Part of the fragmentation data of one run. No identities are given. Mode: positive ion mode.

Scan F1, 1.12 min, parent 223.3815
* 127.0427[13]
* 140.0586[21]
* 159.1452[15]
* 163.1810[23]
* 167.0526[18]
* 178.1469[20]
* 198.9279[12]
* 200.8945[19]
* 204.0063[55]
* 205.0726[100]

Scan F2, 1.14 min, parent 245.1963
* 120.1163[87]
* 186.1590[100]
* 187.0173[24]
* 199.1030[39]
* 201.1432[37]
* 209.0654[29]
* 215.0606[82]
* 217.0342[97]
* 225.1003[26]
* 227.0901[54]

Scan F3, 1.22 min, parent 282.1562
* 135.1051[19]
* 149.1236[24]
* 163.1227[16]
* 177.0952[13]
* 245.1392[20]
* 247.2211[100]
* 262.1405[17]
* 263.1653[33]
* 264.2005[14]
* 265.2388[82]

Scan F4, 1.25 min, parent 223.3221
* 111.0483[30]
* 119.0266[22]
* 149.0219[30]
* 176.9909[17]
* 178.0055[26]
* 192.9903[25]
* 203.8191[45]
* 205.1057[100]
* 206.0217[35]
* 220.8659[26]

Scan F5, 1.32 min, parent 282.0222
* 135.1559[14]
* 149.1091[19]
* 163.1135[13]
* 165.1500[10]
* 170.1795[10]
* 177.1621[17]
* 245.1621[36]
* 247.2025[94]
* 263.1434[27]
* 265.1897[100]

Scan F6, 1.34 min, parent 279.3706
* 149.0802[31]
* 157.0675[35]
* 171.0926[30]
* 173.0772[29]
* 195.0786[20]
* 208.0867[59]
* 217.0081[20]
* 243.0893[75]
* 261.1892[50]
* 264.0527[100]

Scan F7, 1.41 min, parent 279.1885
* 145.0934[26]
* 157.0672[45]
* 177.0963[31]
* 199.0727[30]
* 208.0830[66]
* 219.1034[31]
* 243.2131[48]
* 259.1347[37]
* 261.1181[29]
* 264.0518[100]

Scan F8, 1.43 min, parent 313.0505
* 109.0738[68]
* 135.0997[52]
* 238.9777[40]
* 266.9468[41]
* 269.1453[46]
* 277.1699[76]
* 291.0227[41]
* 293.1340[100]
* 294.9920[63]
* 295.1848[45]

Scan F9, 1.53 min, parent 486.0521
* 287.9646[16]
* 338.9782[15]
* 341.9822[100]
* 343.0125[23]
* 367.9667[44]
* 368.9128[15]
* 444.0205[20]
* 449.9648[57]
* 451.0081[16]
* 467.9981[18]

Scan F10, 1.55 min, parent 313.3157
* 109.1174[100]
* 137.1217[86]
* 151.0851[71]
* 177.1037[45]
* 251.9831[61]
* 257.1817[91]
* 272.0889[64]
* 294.1183[49]
* 295.2289[93]
* 296.0529[49]

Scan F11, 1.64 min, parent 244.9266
* 120.0775[66]
* 186.1765[100]
* 188.0219[13]
* 199.0803[24]
* 201.1145[17]
* 209.1170[21]
* 215.0699[24]
* 217.1063[86]
* 225.0496[14]
* 227.0444[19]

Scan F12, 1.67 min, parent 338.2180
* 142.0638[34]
* 194.0027[36]
* 252.1093[100]
* 253.0392[30]
* 254.0474[54]
* 276.0939[56]
* 278.1171[59]
* 296.0409[57]
* 303.3103[27]
* 320.0773[42]

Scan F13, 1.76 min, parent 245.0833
* 120.1092[100]
* 144.0846[29]
* 172.0778[8]
* 186.1930[57]
* 201.1375[24]
* 209.0402[13]
* 215.0530[34]
* 216.1870[11]
* 217.0737[53]
* 227.0389[23]

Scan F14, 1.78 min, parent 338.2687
* 142.0641[83]
* 252.0157[45]
* 276.0411[64]
* 277.9879[100]
* 296.1332[71]
* 297.0210[52]
* 309.0767[51]
* 319.3055[41]
* 320.0173[41]
* 321.0363[43]

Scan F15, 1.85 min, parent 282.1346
* 121.1568[15]
* 135.1205[17]
* 137.0662[9]
* 149.1071[12]
* 165.0860[9]
* 177.1686[17]
* 192.1462[10]
* 247.2260[100]
* 263.1438[24]
* 265.2072[81]

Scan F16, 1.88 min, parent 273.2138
* 143.0720[27]
* 144.0526[100]
* 145.0672[7]
* 235.2023[4]
* 253.1508[4]
* 253.9739[8]
* 255.1377[21]
* 256.0919[41]
* 257.2196[6]

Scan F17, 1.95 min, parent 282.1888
* 123.1352[22]
* 149.1419[16]
* 165.1591[12]
* 244.2010[12]
* 245.1688[26]
* 247.2046[100]
* 248.2947[14]
* 263.1866[36]
* 265.2553[93]
* 266.0396[12]

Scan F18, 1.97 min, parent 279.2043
* 135.0179[21]
* 157.0700[40]
* 171.1601[24]
* 177.0809[27]
* 191.1514[21]
* 208.1853[48]
* 243.1234[56]
* 259.1024[56]
* 261.2003[38]
* 264.0452[100]

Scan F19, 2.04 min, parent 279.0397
* 149.0036[30]
* 157.1023[54]
* 177.1739[25]
* 208.0679[58]
* 217.1115[34]
* 243.0497[25]
* 259.1036[32]
* 260.0146[28]
* 261.2460[33]
* 264.0115[100]

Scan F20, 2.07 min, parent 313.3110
* 103.0950[76]
* 133.0405[100]
* 219.2789[51]
* 237.1297[58]
* 257.1774[90]
* 280.1793[46]
* 293.1851[55]
* 294.1901[44]
* 295.0157[48]
* 296.2390[69]

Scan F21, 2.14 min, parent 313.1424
* 219.0571[38]
* 219.2409[46]
* 223.0533[42]
* 237.2635[49]
* 257.2435[100]
* 277.1006[47]
* 292.7148[60]
* 293.2994[97]
* 295.0190[38]
* 295.2206[76]

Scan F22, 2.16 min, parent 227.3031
* 151.1778[6]
* 157.9592[7]
* 167.0205[19]
* 182.9868[100]
* 191.0842[6]
* 197.1161[6]
* 207.0794[33]
* 208.1826[7]
* 208.8998[8]
* 209.2114[14]

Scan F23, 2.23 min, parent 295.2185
* 137.0083[21]
* 154.9992[15]
* 165.1237[30]
* 231.2100[25]
* 249.0904[16]
* 251.9280[16]
* 259.1268[17]
* 275.1445[48]
* 277.1165[100]
* 277.3053[25]

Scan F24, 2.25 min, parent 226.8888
* 111.1049[8]
* 123.0771[13]
* 161.0873[12]
* 166.0531[6]
* 167.0566[17]
* 183.0341[100]
* 203.8971[8]
* 207.0241[26]
* 208.0843[10]
* 209.0903[19]

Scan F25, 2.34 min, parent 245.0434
* 120.0817[100]
* 140.9858[21]
* 186.1586[83]
* 199.1111[20]
* 201.1425[22]
* 215.0616[50]
* 217.0583[78]
* 225.1192[18]
* 226.0034[19]
* 227.1393[21]

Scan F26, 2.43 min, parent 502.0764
* 299.0229[36]
* 301.0367[84]
* 302.0272[100]
* 318.3807[31]
* 321.1103[28]
* 455.0498[55]
* 455.9942[26]
* 456.3619[32]
* 456.9471[45]
* 483.0415[25]

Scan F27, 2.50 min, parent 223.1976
* 103.0556[28]
* 110.9906[26]
* 162.0849[15]
* 164.8973[20]
* 180.9387[18]
* 191.1465[16]
* 193.9273[20]
* 205.0811[100]
* 208.9907[17]
* 210.8696[23]

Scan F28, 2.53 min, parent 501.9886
* 301.9695[48]
* 321.1031[40]
* 321.6631[87]
* 439.0380[68]
* 440.1889[38]
* 456.0185[37]
* 457.0669[79]
* 464.9810[52]
* 484.8397[100]
* 492.3969[46]

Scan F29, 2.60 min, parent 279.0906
* 121.1392[41]
* 149.0368[53]
* 171.0686[32]
* 181.1199[45]
* 208.0223[50]
* 243.1559[96]
* 259.1158[84]
* 260.0130[38]
* 261.1179[51]
* 264.0908[100]

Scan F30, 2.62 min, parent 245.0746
* 120.0726[100]
* 183.0679[19]
* 186.1993[46]
* 199.0785[22]
* 201.1501[25]
* 215.0990[48]
* 216.1021[18]
* 217.1419[53]
* 225.0700[13]
* 227.0992[20]

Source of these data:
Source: Fungi
Instrument: amaZon X
Preparation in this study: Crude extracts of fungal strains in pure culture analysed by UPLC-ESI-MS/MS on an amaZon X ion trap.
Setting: root endosphere isolate
Method: UPLC-ESI-MS/MS, amaZon X
Material: crude extract of pure fungal culture
Project: Metabolomics-based chemotaxonomy of root endophytic fungi - UPLC-ESI-MS/MS dataset
Accession: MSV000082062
